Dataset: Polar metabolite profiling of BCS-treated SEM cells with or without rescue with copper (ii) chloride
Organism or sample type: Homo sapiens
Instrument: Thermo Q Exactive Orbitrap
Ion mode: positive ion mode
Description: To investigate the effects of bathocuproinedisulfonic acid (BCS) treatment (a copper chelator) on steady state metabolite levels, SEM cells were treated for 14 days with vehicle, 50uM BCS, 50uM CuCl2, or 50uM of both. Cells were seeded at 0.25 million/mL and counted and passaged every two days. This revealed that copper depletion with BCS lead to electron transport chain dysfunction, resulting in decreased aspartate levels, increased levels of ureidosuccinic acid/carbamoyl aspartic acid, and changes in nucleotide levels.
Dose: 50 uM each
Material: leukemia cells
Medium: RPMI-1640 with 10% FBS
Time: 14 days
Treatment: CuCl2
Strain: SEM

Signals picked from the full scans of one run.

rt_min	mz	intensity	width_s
11.45	708.506	5.9e4	32
11.47	336.022	5.0e5	69
11.47	538.167	5.9e4	12
11.50	343.052	4.2e5	11
11.50	363.150	2.1e5	11
11.50	175.180	2.0e5	29
11.50	631.166	8.9e4	6
11.53	350.155	3.7e5	11
11.53	187.000	9.4e4	14
11.55	404.024	1.1e5	17
11.55	288.071	1.0e5	12
11.58	181.008	2.4e5	29
11.58	484.275	1.2e5	15
11.58	645.127	6.3e4	12
11.60	290.146	1.1e5	14
11.60	87.044	5.9e4	469
11.63	175.144	2.0e5	17
11.63	243.645	7.6e4	9
11.65	128.954	8.1e4	14
11.65	396.914	6.2e4	23
11.68	391.959	8.0e4	30
11.70	340.079	1.1e5	9
11.70	343.083	6.6e4	8
11.80	746.095	2.7e5	14
11.80	230.971	6.3e4	9
11.83	307.076	4.7e5	9
11.83	195.025	4.4e5	12
11.83	141.051	1.9e5	20
11.83	156.991	1.5e5	12
11.83	153.993	1.4e5	17
11.83	228.975	1.4e5	12
11.83	254.996	9.4e4	20
11.83	236.051	9.0e4	9
11.83	115.964	7.7e4	11
11.83	225.978	7.6e4	9
11.83	217.045	7.3e4	11
11.85	123.040	4.1e5	17
11.85	117.114	3.8e5	17
11.85	170.092	3.2e5	180
11.85	164.067	2.3e5	20
